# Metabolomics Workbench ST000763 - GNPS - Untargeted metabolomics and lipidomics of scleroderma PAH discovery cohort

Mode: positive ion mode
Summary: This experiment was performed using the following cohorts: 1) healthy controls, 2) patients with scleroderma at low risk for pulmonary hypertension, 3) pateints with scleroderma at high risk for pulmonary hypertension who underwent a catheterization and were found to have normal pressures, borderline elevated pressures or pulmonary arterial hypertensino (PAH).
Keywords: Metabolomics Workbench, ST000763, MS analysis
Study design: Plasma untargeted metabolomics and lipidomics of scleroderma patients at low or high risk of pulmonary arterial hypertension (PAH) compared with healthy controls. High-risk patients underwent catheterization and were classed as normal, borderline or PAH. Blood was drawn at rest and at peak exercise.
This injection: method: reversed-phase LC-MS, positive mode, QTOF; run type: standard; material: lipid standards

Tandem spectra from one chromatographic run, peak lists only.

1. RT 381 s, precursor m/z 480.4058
87.8680 | 2
88.0839 | 2
88.1138 | 100
89.0822 | 2
89.1171 | 43
90.1197 | 4
150.0217 | 1
393.2165 | 2

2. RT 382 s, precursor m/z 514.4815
59.0650 | 1
88.0773 | 2
88.1130 | 85
123.0885 | 7
124.0720 | 1
328.2021 | 6
413.2611 | 33
497.3969 | 6
514.4863 | 100

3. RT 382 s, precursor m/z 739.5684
556.5049 | 14
680.4963 | 24
739.5677 | 100

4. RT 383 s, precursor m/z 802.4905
223.9718 | 6
445.2025 | 9
463.2126 | 1
532.2326 | 11
579.5237 | 2
715.4578 | 27
802.4901 | 100

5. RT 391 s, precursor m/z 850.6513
478.1907 | 1
520.1906 | 1
520.2256 | 1
538.2468 | 1
579.5324 | 7
730.4319 | 7
733.4868 | 2
734.4703 | 2
789.4935 | 8
790.4986 | 100
791.5010 | 2
809.4544 | 2
850.6544 | 34

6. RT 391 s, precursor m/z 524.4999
224.2392 | 6
236.2372 | 67
254.2475 | 10
270.2798 | 1
437.2582 | 1
476.4806 | 4
488.4861 | 8
506.4923 | 100
524.5028 | 22

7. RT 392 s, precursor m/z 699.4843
120.9665 | 1
429.2413 | 1
447.2501 | 1
579.5344 | 18
601.5148 | 23
699.4907 | 100

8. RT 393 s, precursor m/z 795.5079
579.5333 | 100
778.5565 | 16
795.5108 | 12

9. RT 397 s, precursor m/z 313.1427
65.0423 | 2
88.1139 | 4
91.0554 | 74
93.0324 | 1
102.1322 | 1
121.0283 | 4
127.0845 | 2
142.0970 | 1
149.0239 | 100
196.1425 | 2
205.0845 | 31
226.1475 | 3
271.1330 | 1
313.1411 | 55

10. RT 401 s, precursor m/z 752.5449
579.5334 | 100
580.5379 | 27
671.2352 | 3
717.3096 | 1
752.5432 | 56

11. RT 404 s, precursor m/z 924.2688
207.0315 | 1
221.0852 | 1
223.0634 | 2
266.9981 | 2
281.0510 | 5
297.0811 | 2
341.0176 | 7
355.0693 | 22
371.0999 | 22
415.0345 | 1
429.0880 | 17
445.1196 | 13
503.1083 | 3
519.1383 | 2
577.1282 | 1
651.1416 | 1
873.1961 | 1
889.2306 | 11
924.2674 | 100

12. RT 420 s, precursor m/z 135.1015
73.0671 | 98
89.0609 | 37
91.0782 | 1
117.0915 | 13
135.1019 | 100

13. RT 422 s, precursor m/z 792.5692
253.2512 | 1
340.2854 | 1
579.5408 | 1
601.5187 | 2
605.6307 | 1
607.5640 | 100
725.5174 | 2
741.4792 | 4
762.6007 | 3
784.5806 | 21
785.5834 | 3
792.5727 | 60

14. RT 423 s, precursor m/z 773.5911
146.9813 | 2
184.0727 | 17
492.3440 | 1
579.5336 | 3
601.5140 | 8
725.5034 | 15
726.5109 | 2
762.5972 | 100
763.5988 | 16
773.5877 | 13

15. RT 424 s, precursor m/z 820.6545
184.0730 | 11
762.5978 | 100
820.6516 | 21

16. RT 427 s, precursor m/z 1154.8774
184.0760 | 22
552.5237 | 14
558.5466 | 19
579.5074 | 19
600.5205 | 5
762.5876 | 26
762.6261 | 6
763.5799 | 22
763.6169 | 41
764.6213 | 73
784.6034 | 11
1135.0048 | 13
1137.7073 | 27
1154.8724 | 100

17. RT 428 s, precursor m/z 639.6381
88.1135 | 67
252.2648 | 1
264.2688 | 10
282.2797 | 2
516.5121 | 3
534.5231 | 32
552.5315 | 14
639.6368 | 100

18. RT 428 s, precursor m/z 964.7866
413.2650 | 20
574.5158 | 100
964.7915 | 46

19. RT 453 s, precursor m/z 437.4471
59.0653 | 3
84.0819 | 2
88.1129 | 100
89.1154 | 3
102.1319 | 4
128.0868 | 3
149.0212 | 17
150.0255 | 7
167.0331 | 3
225.1313 | 3
267.1083 | 1
336.1687 | 5
350.1956 | 5
350.2116 | 13
350.3397 | 13
377.2060 | 4
392.2909 | 9
420.3089 | 15
437.4474 | 82

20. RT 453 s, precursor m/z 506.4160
88.0762 | 5
88.1132 | 95
102.1318 | 21
116.1089 | 2
116.1447 | 69
271.0162 | 3
471.2259 | 14
471.4603 | 4
489.4649 | 11
506.4183 | 100

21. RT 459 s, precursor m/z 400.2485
88.1131 | 100
102.1295 | 3
121.0613 | 1
133.0887 | 1
165.0883 | 1
227.0187 | 2
271.1434 | 3
271.1611 | 1
300.1665 | 4
313.1811 | 1
383.2794 | 8
400.2499 | 59

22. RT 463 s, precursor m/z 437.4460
59.0638 | 2
88.1133 | 100
102.1264 | 6
149.0228 | 8
150.0250 | 7
166.0660 | 2
167.0387 | 2
196.1466 | 1
224.1452 | 1
261.0517 | 1
280.1687 | 3
292.2007 | 2
350.2015 | 8
350.2184 | 5
350.3403 | 13
354.1442 | 4
354.2187 | 6
377.1341 | 2
377.1859 | 1
377.2009 | 5
377.2589 | 1
377.3307 | 5
392.2885 | 14
395.2350 | 1
402.2939 | 2
402.3574 | 1
420.3058 | 4
420.3267 | 1
437.4456 | 86

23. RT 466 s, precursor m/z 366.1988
84.0816 | 1
88.1134 | 51
149.0218 | 2
181.0644 | 1
196.1098 | 2
201.0436 | 15
223.1091 | 3
224.1423 | 1
278.2281 | 1
279.0938 | 100
307.1912 | 1
324.1870 | 4
331.2485 | 3
349.1937 | 3
349.2678 | 2
349.2971 | 3
366.1979 | 38

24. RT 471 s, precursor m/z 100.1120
53.0408 | 3
55.0575 | 92
55.0791 | 2
58.0689 | 5
59.0588 | 3
83.0870 | 79
100.1138 | 100

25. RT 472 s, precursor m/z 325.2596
84.0809 | 2
88.1133 | 100
127.0875 | 8
139.0119 | 2
155.0846 | 3
180.1750 | 12
181.0640 | 7
182.1250 | 2
196.1031 | 2
197.1329 | 2
199.1469 | 2
200.1081 | 2
204.9962 | 5
208.1679 | 32
221.0457 | 2
222.9615 | 2
223.1082 | 7
224.0994 | 4
224.1401 | 6
224.1665 | 2
224.1785 | 2
226.1775 | 2
238.1530 | 21
238.1953 | 2
242.1083 | 2
242.1843 | 11
264.9556 | 2
264.9892 | 5
265.0716 | 3
266.1915 | 3
283.1462 | 3
283.1890 | 3
307.2206 | 6
308.1986 | 5
308.2571 | 15
325.2625 | 74

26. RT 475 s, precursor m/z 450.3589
59.0628 | 100
60.0657 | 11
60.0833 | 10
88.1136 | 4
102.1274 | 2
149.0230 | 4
351.3474 | 1
367.2086 | 2
391.2852 | 7

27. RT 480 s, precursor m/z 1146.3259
221.0842 | 1
266.9982 | 1
281.0508 | 3
297.0825 | 1
341.0185 | 3
355.0699 | 12
371.0984 | 13
415.0348 | 1
429.0882 | 9
445.1197 | 8
503.1078 | 3
519.1371 | 2
577.1255 | 1
651.1382 | 1
741.1953 | 1
1095.2499 | 1
1111.2854 | 11
1146.3242 | 100

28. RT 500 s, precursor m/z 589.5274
59.0633 | 24
88.1133 | 1
199.1499 | 1
413.2695 | 1
572.4889 | 2
589.5280 | 100

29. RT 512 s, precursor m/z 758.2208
147.0653 | 2
207.0316 | 1
221.0842 | 3
266.9981 | 1
281.0510 | 16
295.1029 | 1
326.9658 | 1
341.0177 | 7
355.0688 | 5
415.0362 | 5
429.0880 | 9
503.1068 | 13
741.1931 | 1
758.2200 | 100

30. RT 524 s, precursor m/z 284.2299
60.0824 | 3
84.0805 | 3
86.0994 | 3
88.1134 | 100
102.9687 | 3
114.9612 | 6
133.0866 | 2
141.1030 | 4
142.0870 | 3
143.1558 | 7
155.0840 | 4
157.1007 | 2
159.1526 | 4
161.0931 | 4
163.9671 | 5
183.0761 | 3
183.1136 | 6
183.1506 | 5
197.1269 | 6
197.1455 | 4
199.1418 | 4
199.1792 | 9
200.1348 | 3
201.1593 | 14
223.9465 | 3
225.1236 | 5
225.1560 | 3
239.1515 | 10
242.1507 | 5
249.1828 | 7
252.1257 | 2
266.1490 | 3
267.1367 | 5
267.1616 | 10
267.1942 | 6
284.2338 | 82
